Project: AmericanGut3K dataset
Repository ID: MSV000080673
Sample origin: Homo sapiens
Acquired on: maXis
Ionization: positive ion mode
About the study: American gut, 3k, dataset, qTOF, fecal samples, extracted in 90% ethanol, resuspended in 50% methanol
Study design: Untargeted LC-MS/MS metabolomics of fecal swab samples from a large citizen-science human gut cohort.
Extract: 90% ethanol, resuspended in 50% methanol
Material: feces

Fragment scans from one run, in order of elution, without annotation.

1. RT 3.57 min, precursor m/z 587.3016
mass/charge  Rel. Int.
=========================
587.300      100
585.255      12
584.854      7
584.710      3
584.352      4
578.825      7
578.333      5
558.029      3
535.292      3
534.272      3
513.201      3
499.248      3
435.502      3
295.689      3
293.067      5
292.122      6
292.055      3
265.169      5
252.169      3
235.096      4
221.139      5
210.115      4
205.045      3
205.013      3
204.072      18
182.059      7
179.001      4
177.110      6
160.044      5
147.041      5
134.091      4
133.087      22
131.086      4
131.072      3
124.083      3
89.061       12

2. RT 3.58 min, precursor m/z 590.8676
mass/charge  Rel. Int.
=========================
590.868      23
589.311      56
588.298      14
587.808      8
587.294      13
398.258      7
309.192      9
295.694      11
276.158      12
265.163      20
243.152      10
243.130      8
235.092      7
232.126      22
221.139      36
210.118      30
205.064      6
199.126      15
188.105      12
178.118      8
177.111      66
166.089      30
155.100      14
134.091      17
133.086      100
131.069      16
113.058      10
102.069      10
90.063       12
89.060       88
80.054       13

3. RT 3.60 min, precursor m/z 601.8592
mass/charge  Rel. Int.
=========================
601.857      100
599.887      38
599.379      14
599.246      9
594.346      11
593.854      36
593.345      36
593.291      8
591.367      13
590.864      25
506.684      6
429.248      8
422.112      5
329.788      6
327.200      6
310.916      5
298.165      18
295.710      7
254.892      6
254.145      16
243.156      6
232.133      13
221.137      26
210.118      25
188.107      15
177.112      34
166.092      10
144.077      13
133.087      75
131.066      6
117.091      7
89.060       40
87.043       6

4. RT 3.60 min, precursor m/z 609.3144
mass/charge  Rel. Int.
=========================
609.315      100
606.383      8
606.324      7
605.785      7
591.246      4
589.337      5
571.589      5
569.027      6
566.637      4
558.098      6
554.975      5
542.838      5
538.590      5
513.206      7
510.815      5
441.269      4
441.081      5
381.119      6
293.066      7
258.129      5
257.102      7
256.880      6
243.944      4
221.140      5
215.953      4
204.072      14
184.056      4
182.060      7
177.111      18
175.099      4
148.040      8
147.122      5
147.037      12
133.086      15
107.071      4
89.058       29

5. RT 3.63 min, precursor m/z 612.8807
mass/charge  Rel. Int.
=========================
612.885      33
611.332      18
610.323      8
609.814      13
609.312      7
604.861      11
346.802      6
326.216      7
298.164      11
295.689      8
283.174      9
276.147      8
265.157      11
254.139      19
243.147      21
232.130      29
222.135      9
221.140      37
221.089      6
210.123      15
199.115      12
177.112      54
167.033      6
166.091      8
144.075      21
133.086      72
131.074      8
125.026      8
102.894      6
91.074       9
89.060       100
87.043       16

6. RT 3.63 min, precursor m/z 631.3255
mass/charge  Rel. Int.
=========================
631.326      100
629.280      16
628.851      10
627.857      10
625.286      5
624.644      5
622.342      7
586.952      6
569.197      6
563.199      5
553.249      8
512.686      5
501.554      5
486.727      5
459.074      6
390.209      5
379.103      5
336.081      6
311.201      6
292.126      5
282.878      6
243.149      5
240.124      6
221.143      5
204.067      8
182.059      14
178.997      6
178.116      6
177.115      12
160.044      26
146.094      7
139.034      5
138.032      6
133.084      10
103.074      5
89.059       11

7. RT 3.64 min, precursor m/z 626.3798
mass/charge  Rel. Int.
=========================
624.379      7
624.033      21
623.869      5
623.032      100
622.029      6
615.361      3
559.019      4
541.013      6
478.985      4
477.988      3
477.004      3
243.150      3
221.138      5
199.125      6
177.113      14
133.087      14
89.060       12
87.043       3

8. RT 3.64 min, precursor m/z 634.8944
mass/charge  Rel. Int.
=========================
634.894      7
633.336      39
632.329      17
631.822      18
631.379      12
631.329      13
626.886      12
626.377      9
613.397      7
437.226      7
359.163      7
353.219      10
295.692      13
283.177      8
276.156      7
270.112      9
254.144      10
243.152      19
232.131      7
230.154      9
221.140      24
210.120      9
204.072      13
188.103      17
187.099      7
177.112      56
176.987      7
175.099      10
166.088      8
154.030      7
144.077      9
133.085      100
131.070      22
117.089      10
89.060       61
87.046       10

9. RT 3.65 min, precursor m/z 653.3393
mass/charge  Rel. Int.
=========================
653.340      100
650.917      6
649.872      5
649.339      4
649.220      4
645.870      4
629.009      5
625.050      5
577.061      5
558.227      4
549.834      4
513.215      4
501.232      4
483.526      4
451.996      4
402.676      4
401.197      4
396.983      4
381.118      5
365.366      4
336.082      4
329.174      5
249.038      9
248.101      5
236.115      5
206.069      4
204.073      7
182.056      17
177.110      8
160.045      17
159.048      7
154.983      4
147.037      11
138.033      4
134.084      4
90.068       4

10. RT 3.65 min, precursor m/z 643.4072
mass/charge  Rel. Int.
=========================
643.404      61
641.853      22
641.332      25
638.376      12
637.870      36
637.374      45
635.397      32
634.890      59
634.838      14
612.776      14
601.701      15
481.270      18
428.355      11
354.810      16
243.147      12
221.140      21
210.117      40
209.872      16
192.024      15
188.103      20
177.114      79
166.085      17
144.118      12
144.077      22
133.086      79
124.081      17
122.064      11
89.060       100

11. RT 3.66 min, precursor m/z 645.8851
mass/charge  Rel. Int.
=========================
645.884      100
644.014      41
643.909      24
643.408      48
643.254      5
642.827      5
642.321      4
637.875      17
637.370      47
635.393      13
634.892      31
620.816      4
551.293      5
468.652      5
364.209      6
353.227      4
336.802      4
317.706      4
298.169      5
276.149      7
265.177      9
254.138      9
232.130      10
221.139      7
210.116      12
178.117      5
177.113      28
166.092      8
144.076      8
134.086      5
133.085      58
89.059       29

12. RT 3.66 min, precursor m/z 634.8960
mass/charge  Rel. Int.
=========================
634.890      36
633.343      100
632.757      13
631.845      17
631.327      21
630.882      15
627.388      21
626.358      12
622.079      12
595.123      14
569.871      12
463.001      12
397.244      14
364.116      14
356.837      12
336.802      12
331.707      12
327.204      13
295.682      15
276.153      14
254.137      15
232.135      16
221.139      31
219.126      18
199.123      25
177.113      91
175.095      13
173.078      19
168.110      12
166.090      29
144.075      17
133.086      99
131.068      23
89.060       98
87.046       22
78.089       12

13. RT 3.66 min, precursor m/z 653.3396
mass/charge  Rel. Int.
=========================
653.344      100
651.335      11
650.449      10
650.370      20
649.889      18
622.027      11
610.680      9
602.250      12
592.363      8
480.544      8
447.206      10
433.252      9
410.445      9
354.815      9
329.207      8
315.032      11
310.800      9
298.169      9
295.696      10
254.893      17
249.045      15
226.090      9
221.136      23
205.015      14
195.126      9
182.064      18
177.109      21
160.046      17
150.044      9
148.042      13
147.039      21
138.032      14
133.088      25
129.068      8
103.039      12
89.059       21

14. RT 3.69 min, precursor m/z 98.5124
mass/charge  Rel. Int.
=========================
97.009       14
96.010       100
95.011       5
90.947       9
87.004       72
86.007       4
78.003       7

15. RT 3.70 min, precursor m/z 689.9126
mass/charge  Rel. Int.
=========================
689.913      100
687.937      24
687.434      42
686.829      4
683.369      4
682.376      4
681.903      10
681.399      17
681.333      4
680.865      3
679.923      5
679.425      8
678.921      14
670.417      4
668.995      5
668.005      10
667.053      4
667.004      7
659.374      3
622.143      4
622.019      3
602.016      4
591.375      3
339.719      4
307.173      3
305.906      4
297.161      3
265.174      4
221.139      6
207.055      4
188.101      7
177.114      13
133.085      24
115.077      3
89.059       7

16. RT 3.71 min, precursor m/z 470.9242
mass/charge  Rel. Int.
=========================
469.252      100
468.543      27
467.924      25
467.259      14
465.238      24
462.271      16
381.123      18
295.063      14
270.109      19
257.102      15
226.079      15
210.118      13
209.769      21
205.016      19
204.070      31
204.009      15
203.020      14
195.087      43
190.873      18
188.101      23
182.060      59
181.074      13
178.999      27
177.112      42
166.091      16
160.046      55
151.061      47
147.040      89
145.072      13
144.077      16
133.089      38
102.066      18
89.059       89

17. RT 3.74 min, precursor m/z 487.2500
mass/charge  Rel. Int.
=========================
487.250      100
484.263      50
479.926      12
462.091      14
425.143      23
337.095      19
249.041      24
248.099      24
235.086      21
232.128      17
231.032      14
225.091      13
210.115      17
209.761      53
205.016      15
204.072      51
195.142      12
195.088      30
182.060      51
178.995      21
177.111      24
165.065      15
160.072      12
160.047      49
149.038      20
148.038      16
147.039      51
144.077      18
134.037      13
133.969      14
133.087      52
116.964      27
115.960      25
89.060       65

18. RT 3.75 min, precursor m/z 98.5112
mass/charge  Rel. Int.
=========================
97.010       7
96.010       100
95.012       8
90.947       7
88.951       4
88.004       4
87.005       53
78.000       4

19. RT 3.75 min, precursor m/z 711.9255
mass/charge  Rel. Int.
=========================
711.927      82
709.950      21
709.463      30
709.394      21
704.925      18
703.918      15
703.406      46
650.874      20
647.350      14
631.711      14
623.030      18
617.927      13
549.311      14
519.936      17
397.085      13
361.720      14
353.223      13
305.856      21
283.166      14
276.148      14
265.164      39
227.128      14
222.136      18
221.132      24
201.206      20
188.104      30
177.113      49
155.100      39
133.085      100
102.068      24
90.061       13
89.059       82
87.043       19

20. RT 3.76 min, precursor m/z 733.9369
mass/charge  Rel. Int.
=========================
733.932      100
731.966      36
731.834      12
731.461      65
726.430      18
725.922      27
725.452      12
723.452      27
722.955      29
714.921      12
697.684      12
667.711      14
651.851      14
642.588      12
627.195      12
603.323      14
567.305      13
546.664      12
542.940      12
535.026      16
505.368      14
495.065      12
374.740      12
348.032      13
320.843      18
298.169      13
265.163      18
221.908      14
208.879      12
188.105      22
153.076      14
144.078      30
133.085      53
103.081      17
89.057       22
87.047       20

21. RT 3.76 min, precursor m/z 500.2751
mass/charge  Rel. Int.
=========================
463.232      12
336.800      16
275.064      12
270.109      14
268.141      13
257.105      19
253.777      12
239.119      13
235.097      14
210.112      32
207.110      12
205.015      27
204.077      32
188.104      25
182.059      18
177.113      41
166.091      15
166.070      12
160.992      11
160.047      29
147.036      72
146.087      14
144.079      26
139.035      11
133.086      100
116.966      11
89.061       64

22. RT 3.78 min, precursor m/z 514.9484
mass/charge  Rel. Int.
=========================
513.281      11
513.192      4
509.921      4
509.272      4
498.301      9
497.299      26
480.289      7
479.283      23
435.258      4
327.207      4
303.183      11
260.151      5
259.154      12
253.788      7
248.091      7
232.131      3
226.893      3
216.132      23
215.129      100
209.763      6
204.073      13
197.120      6
188.104      6
182.058      9
178.997      3
178.117      3
177.111      6
171.100      4
160.044      7
147.037      12
138.033      6
133.970      6
133.084      17
125.024      4
89.060       11

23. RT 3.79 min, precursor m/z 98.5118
mass/charge  Rel. Int.
=========================
97.009       7
96.009       100
95.012       4
90.947       12
87.004       75
86.008       3
77.999       5

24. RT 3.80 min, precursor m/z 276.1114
mass/charge  Rel. Int.
=========================
272.856      17
267.906      6
267.109      17
255.067      7
252.928      7
249.045      11
242.874      11
241.880      7
238.114      8
232.938      9
230.044      7
226.892      6
220.986      6
220.962      11
215.127      6
210.937      6
205.016      10
193.899      6
193.060      9
192.061      17
191.065      100
191.031      10
190.075      7
189.112      11
187.859      8
179.982      14
178.995      12
153.973      8
143.104      8
135.041      6
111.117      6
99.045       7
97.100       11

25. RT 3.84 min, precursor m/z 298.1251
mass/charge  Rel. Int.
=========================
298.123      22
294.070      8
293.069      17
290.109      6
289.120      63
288.127      14
275.915      8
274.956      8
274.026      11
267.104      16
253.069      7
249.879      7
249.042      35
248.033      10
245.091      12
242.909      8
241.148      10
236.895      9
226.990      7
222.018      8
220.990      7
215.128      52
214.076      9
213.080      100
212.082      7
206.016      10
205.017      24
191.064      19
190.111      10
189.112      20
178.999      15
160.048      18
147.039      7
138.035      12
125.100      9
83.085       17

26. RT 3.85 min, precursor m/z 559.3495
mass/charge  Rel. Int.
=========================
559.348      22
557.644      5
557.305      7
553.633      4
543.331      3
542.325      6
541.321      30
523.313      21
435.255      5
347.208      6
303.181      15
259.153      20
239.113      4
216.132      16
215.127      100
205.012      4
197.118      9
182.055      5
177.118      3
160.047      6
147.041      5
133.085      16
89.060       18

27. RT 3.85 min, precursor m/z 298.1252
mass/charge  Rel. Int.
=========================
298.127      11
293.865      19
293.069      36
291.074      13
290.914      11
290.119      16
289.121      12
288.102      13
287.063      12
277.105      10
276.107      21
275.118      16
251.951      12
249.040      40
223.031      10
217.900      13
215.128      71
215.102      10
213.076      100
212.079      23
205.014      31
204.051      11
197.126      12
191.066      12
189.107      15
189.058      14
179.002      29
177.020      13
176.978      10
171.106      14
147.036      19
143.121      17
130.999      11
125.093      47
116.966      20
84.961       11

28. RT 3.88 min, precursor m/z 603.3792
mass/charge  Rel. Int.
=========================
603.379      25
586.350      7
585.345      13
568.342      6
567.333      14
347.209      8
303.180      8
259.157      11
216.131      10
215.129      100
197.117      5
177.112      3
133.084      9
89.059       8

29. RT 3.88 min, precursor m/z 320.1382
mass/charge  Rel. Int.
=========================
311.133      30
297.867      30
295.874      18
293.073      31
291.079      10
275.065      13
274.850      21
273.851      9
272.859      85
268.865      9
254.844      14
251.047      16
249.040      39
244.862      22
236.095      19
235.090      78
226.890      11
218.863      9
216.132      22
215.130      100
205.016      38
200.847      10
197.117      25
191.067      9
189.115      23
188.061      9
183.061      10
182.058      12
178.999      24
160.050      9
147.037      13
135.076      9
132.980      12
125.098      13
104.143      12
98.104       13

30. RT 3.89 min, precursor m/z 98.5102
mass/charge  Rel. Int.
=========================
96.009       100
95.013       4
90.948       3
88.950       4
87.004       88
77.998       5
